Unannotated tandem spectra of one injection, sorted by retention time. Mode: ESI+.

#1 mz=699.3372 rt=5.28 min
ions <- data.frame(mz = c(476.485, 516.464, 639.267, 640.452, 640.472, 640.508),
  ab = c(38, 100, 11, 61, 27, 45))

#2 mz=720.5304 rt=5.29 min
ions <- data.frame(mz = c(83.088, 100.112, 184.074, 185.083, 219.172, 220.179, 280.265, 280.278, 346.020, 461.786, 497.288, 500.487, 518.491, 518.520, 519.495, 558.500, 621.297, 621.319, 636.405, 654.407, 680.436, 690.999, 691.497, 703.404, 703.441, 703.470, 718.211, 720.537),
  ab = c(1, 5, 5, 1, 6, 4, 1, 1, 1, 2, 2, 10, 8, 1, 1, 1, 1, 1, 1, 1, 2, 9, 2, 1, 7, 3, 1, 100))

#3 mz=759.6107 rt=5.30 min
ions <- data.frame(mz = c(184.073, 701.558),
  ab = c(26, 100))

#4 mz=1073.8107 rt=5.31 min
ions <- data.frame(mz = c(540.488, 664.450, 664.484, 707.550, 723.536, 723.564, 724.547, 726.511, 951.473, 1011.521, 1073.805),
  ab = c(7, 18, 11, 3, 100, 21, 14, 3, 13, 3, 69))

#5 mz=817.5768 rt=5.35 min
ions <- data.frame(mz = c(163.112, 179.107, 203.143, 217.159, 219.175, 260.164, 346.177, 508.280, 564.343, 576.268, 632.332, 688.394, 744.458, 782.508),
  ab = c(3, 2, 2, 20, 100, 9, 26, 2, 96, 2, 31, 41, 22, 44))

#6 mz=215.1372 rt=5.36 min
ions <- data.frame(mz = c(55.058, 69.963, 71.942, 89.037, 112.921, 113.951, 131.082, 154.978, 155.999, 156.080, 170.087, 173.094, 173.131, 173.995, 174.014, 198.122, 215.135),
  ab = c(3, 9, 8, 4, 8, 100, 16, 79, 7, 6, 3, 5, 24, 3, 14, 5, 16))

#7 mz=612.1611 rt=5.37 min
ions <- data.frame(mz = c(207.033, 223.064, 265.020, 267.001, 281.051, 297.082, 299.062, 355.070, 371.103, 373.083, 595.139, 612.160),
  ab = c(15, 25, 3, 7, 100, 54, 7, 82, 5, 7, 25, 63))

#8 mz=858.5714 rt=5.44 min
ions <- data.frame(mz = c(59.063, 184.079, 528.465, 544.313, 593.447, 685.061, 711.522, 712.520, 712.542, 763.515, 766.605, 775.566, 776.502, 776.529, 785.363, 785.387, 798.458, 798.498, 799.511, 799.555, 800.552, 800.570, 800.591, 802.517, 841.463, 858.579),
  ab = c(1, 1, 1, 1, 2, 2, 3, 1, 2, 2, 2, 3, 2, 4, 1, 3, 1, 11, 1, 1, 4, 8, 1, 2, 6, 100))

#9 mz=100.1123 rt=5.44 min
ions <- data.frame(mz = c(55.057, 58.069, 83.088, 100.115),
  ab = c(100, 5, 62, 83))

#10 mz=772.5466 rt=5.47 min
ions <- data.frame(mz = c(184.073, 219.183, 529.476, 652.460, 653.456, 653.479, 711.537, 712.542, 712.583, 713.427, 713.473, 716.479, 741.036, 749.575, 754.559, 755.476, 772.547),
  ab = c(12, 1, 2, 4, 1, 2, 4, 17, 1, 1, 1, 2, 1, 1, 1, 1, 100))

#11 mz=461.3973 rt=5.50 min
ions <- data.frame(mz = c(131.085, 134.067, 149.102, 163.080, 165.093, 177.087, 191.110, 233.153, 373.245, 373.321, 378.183, 411.356, 419.354, 429.368, 429.401, 461.400),
  ab = c(8, 5, 1, 1, 4, 4, 3, 10, 8, 21, 8, 24, 10, 33, 5, 100))

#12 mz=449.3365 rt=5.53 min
ions <- data.frame(mz = c(59.063, 85.106, 149.020, 150.030, 294.146, 350.329, 431.384, 449.336),
  ab = c(65, 4, 1, 5, 4, 4, 10, 100))

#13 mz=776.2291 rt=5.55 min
ions <- data.frame(mz = c(147.065, 207.032, 221.083, 223.063, 266.999, 281.051, 297.082, 341.018, 355.070, 371.101, 389.110, 415.036, 429.089, 445.120, 503.108, 519.139, 725.159, 741.193, 776.231),
  ab = c(1, 3, 2, 8, 9, 22, 8, 19, 46, 47, 3, 4, 26, 26, 18, 6, 1, 19, 100))

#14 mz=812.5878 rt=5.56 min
ions <- data.frame(mz = c(184.072, 502.343, 569.437, 571.454, 626.507, 627.527, 693.443, 752.511, 752.554, 753.457, 753.500, 754.533, 794.606, 794.645, 812.591),
  ab = c(28, 3, 3, 3, 3, 10, 4, 11, 4, 2, 2, 73, 45, 2, 100))

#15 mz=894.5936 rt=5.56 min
ions <- data.frame(mz = c(86.097, 184.074, 479.193, 615.510, 617.563, 752.517, 752.533, 754.531, 834.477, 834.497, 863.516, 877.416, 889.877, 894.603),
  ab = c(1, 15, 1, 1, 1, 1, 2, 4, 1, 2, 2, 1, 2, 100))

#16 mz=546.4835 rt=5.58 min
ions <- data.frame(mz = c(55.056, 83.083, 83.095, 88.112, 100.112, 100.135, 546.477),
  ab = c(6, 6, 3, 3, 100, 8, 56))

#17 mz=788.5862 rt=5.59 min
ions <- data.frame(mz = c(184.072, 602.518, 603.513, 728.228, 730.540, 771.568),
  ab = c(19, 3, 5, 3, 100, 3))

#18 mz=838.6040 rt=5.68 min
ions <- data.frame(mz = c(184.072, 778.544, 780.552, 820.618, 838.595),
  ab = c(11, 3, 100, 4, 52))

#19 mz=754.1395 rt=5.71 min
ions <- data.frame(mz = c(184.072, 185.079, 705.559, 726.575, 737.484),
  ab = c(100, 23, 7, 22, 4))

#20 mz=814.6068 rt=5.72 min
ions <- data.frame(mz = c(184.073, 631.466, 755.466, 756.550, 814.596),
  ab = c(11, 11, 11, 100, 17))

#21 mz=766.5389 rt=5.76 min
ions <- data.frame(mz = c(86.058, 184.075, 185.083, 385.277, 502.337, 583.505, 625.497, 625.522, 707.447, 713.504, 725.552, 726.570, 731.521, 736.580, 748.532, 749.533, 749.567, 766.548),
  ab = c(1, 13, 1, 1, 1, 1, 4, 16, 4, 3, 7, 4, 2, 1, 1, 4, 1, 100))

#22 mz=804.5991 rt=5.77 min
ions <- data.frame(mz = c(184.073, 204.144, 219.175, 220.178, 221.181, 222.183, 621.477, 703.569, 704.579, 731.464, 745.469, 787.534),
  ab = c(20, 2, 94, 100, 47, 7, 5, 4, 2, 4, 6, 37))

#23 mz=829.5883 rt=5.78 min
ions <- data.frame(mz = c(184.074, 624.498, 645.471, 646.490, 756.559, 770.483, 770.522, 826.898, 826.938),
  ab = c(38, 12, 7, 100, 9, 84, 13, 9, 7))

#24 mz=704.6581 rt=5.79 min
ions <- data.frame(mz = c(86.098, 125.000, 184.073, 184.962, 185.075, 686.566, 702.332),
  ab = c(4, 9, 100, 3, 41, 14, 7))

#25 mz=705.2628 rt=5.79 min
ions <- data.frame(mz = c(124.999, 184.073, 185.076, 186.077, 687.569, 703.328),
  ab = c(4, 100, 36, 16, 5, 3))

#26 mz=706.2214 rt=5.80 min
ions <- data.frame(mz = c(124.999, 184.073, 185.076, 186.077, 187.081, 688.564),
  ab = c(2, 100, 38, 29, 4, 4))

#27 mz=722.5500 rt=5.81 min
ions <- data.frame(mz = c(184.074, 264.273, 280.263, 346.012, 433.271, 462.786, 462.804, 502.497, 503.489, 520.504, 521.509, 682.414, 682.447, 683.419, 693.009, 693.527, 697.496, 720.222, 720.251, 722.546),
  ab = c(2, 1, 1, 1, 1, 1, 1, 9, 1, 9, 1, 1, 3, 1, 7, 1, 1, 1, 1, 100))

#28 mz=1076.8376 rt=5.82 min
ions <- data.frame(mz = c(542.488, 666.473, 667.496, 725.552, 726.562, 1076.831),
  ab = c(6, 19, 3, 100, 15, 40))

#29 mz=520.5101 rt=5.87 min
ions <- data.frame(mz = c(252.268, 256.260, 264.269, 282.279, 490.501, 502.500, 520.504),
  ab = c(8, 2, 83, 12, 3, 10, 100))

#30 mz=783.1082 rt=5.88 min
ions <- data.frame(mz = c(124.999, 184.073, 185.077, 781.075),
  ab = c(4, 100, 15, 5))

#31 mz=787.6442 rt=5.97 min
ions <- data.frame(mz = c(184.072, 729.590),
  ab = c(25, 100))

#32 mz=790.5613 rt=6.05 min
ions <- data.frame(mz = c(147.117, 184.072, 369.351, 386.376, 404.389, 603.534, 604.535, 605.540, 649.516, 692.487, 693.503, 731.486, 732.552, 732.623, 751.563, 752.558, 752.586, 752.623, 770.487, 790.565),
  ab = c(1, 14, 29, 1, 10, 1, 2, 7, 17, 1, 1, 1, 32, 1, 2, 1, 1, 1, 1, 100))

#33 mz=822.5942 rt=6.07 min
ions <- data.frame(mz = c(184.072, 632.523, 639.455, 639.482, 639.505, 763.456, 763.501, 763.514, 764.561, 792.529, 802.557, 804.549, 805.592, 813.578, 814.567, 814.591, 815.623, 816.555, 816.635, 819.954, 820.000, 822.593),
  ab = c(16, 1, 1, 1, 1, 1, 2, 1, 12, 1, 1, 1, 1, 3, 1, 1, 1, 1, 1, 1, 1, 100))

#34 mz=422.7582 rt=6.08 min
ions <- data.frame(mz = c(86.099, 124.999, 162.948, 163.013, 191.033, 295.187, 295.209, 367.195, 419.256, 422.765),
  ab = c(2, 5, 3, 4, 3, 2, 4, 100, 13, 25))

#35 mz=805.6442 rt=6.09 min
ions <- data.frame(mz = c(146.982, 184.073, 600.505, 621.494, 622.487, 746.480, 782.565, 787.612),
  ab = c(5, 100, 9, 10, 80, 88, 15, 5))

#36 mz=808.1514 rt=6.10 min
ions <- data.frame(mz = c(124.999, 184.073, 185.076, 186.077, 805.999),
  ab = c(3, 100, 19, 7, 5))

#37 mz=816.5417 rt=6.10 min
ions <- data.frame(mz = c(184.073, 621.481, 627.542, 633.460, 633.490, 645.479, 757.459, 757.488, 758.566, 769.483, 804.543, 805.539, 808.555),
  ab = c(26, 4, 3, 2, 8, 4, 4, 3, 100, 5, 11, 2, 2))

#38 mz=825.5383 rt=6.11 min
ions <- data.frame(mz = c(184.073, 550.342, 642.494, 642.521, 642.550, 740.563, 765.552, 766.492, 767.574, 825.547),
  ab = c(9, 7, 2, 4, 8, 6, 2, 23, 16, 100))

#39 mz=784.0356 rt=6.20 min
ions <- data.frame(mz = c(125.000, 184.073, 185.076, 186.077, 782.071),
  ab = c(4, 100, 22, 5, 3))

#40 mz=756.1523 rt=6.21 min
ions <- data.frame(mz = c(184.072, 185.084, 186.078),
  ab = c(100, 7, 5))

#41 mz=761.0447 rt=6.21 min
ions <- data.frame(mz = c(124.999, 184.073, 185.076, 186.078, 759.156),
  ab = c(5, 100, 34, 19, 3))

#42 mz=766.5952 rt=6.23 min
ions <- data.frame(mz = c(184.073, 581.542, 623.504, 624.504, 625.510, 758.568),
  ab = c(20, 4, 8, 11, 100, 16))

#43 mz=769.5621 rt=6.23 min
ions <- data.frame(mz = c(184.073, 185.077, 502.322, 575.500, 597.487, 721.479, 758.564, 759.575),
  ab = c(37, 3, 4, 5, 12, 15, 100, 16))

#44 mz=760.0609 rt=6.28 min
ions <- data.frame(mz = c(125.000, 184.073, 185.077, 186.077, 758.147),
  ab = c(3, 100, 22, 5, 3))

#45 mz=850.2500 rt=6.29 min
ions <- data.frame(mz = c(147.066, 167.051, 207.030, 221.087, 223.064, 266.997, 281.052, 297.081, 341.018, 355.069, 371.102, 415.036, 429.086, 445.121, 463.127, 503.112, 519.137, 577.121, 790.592, 792.596, 815.216, 850.250),
  ab = c(1, 1, 1, 1, 3, 6, 10, 4, 11, 43, 26, 2, 16, 15, 2, 6, 4, 2, 2, 3, 14, 100))

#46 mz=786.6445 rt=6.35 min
ions <- data.frame(mz = c(125.000, 184.074, 185.076, 186.078, 784.084),
  ab = c(5, 100, 49, 23, 13))

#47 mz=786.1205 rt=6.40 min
ions <- data.frame(mz = c(86.097, 125.000, 184.073, 185.076, 186.078, 784.080),
  ab = c(2, 4, 100, 23, 6, 4))

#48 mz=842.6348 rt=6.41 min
ions <- data.frame(mz = c(184.072, 784.584, 842.624),
  ab = c(12, 100, 27))

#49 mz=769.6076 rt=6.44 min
ions <- data.frame(mz = c(184.073, 185.076, 186.078, 579.534, 580.538, 628.531, 752.554),
  ab = c(24, 8, 5, 11, 100, 7, 8))

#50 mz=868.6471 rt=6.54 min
ions <- data.frame(mz = c(184.072, 768.591, 769.597, 785.581, 810.597, 868.645),
  ab = c(11, 5, 4, 3, 100, 25))

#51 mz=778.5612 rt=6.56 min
ions <- data.frame(mz = c(184.073, 579.536, 637.520, 743.650, 760.596, 766.583, 778.553),
  ab = c(7, 53, 60, 5, 10, 2, 100))

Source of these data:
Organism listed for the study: Homo sapiens
Study: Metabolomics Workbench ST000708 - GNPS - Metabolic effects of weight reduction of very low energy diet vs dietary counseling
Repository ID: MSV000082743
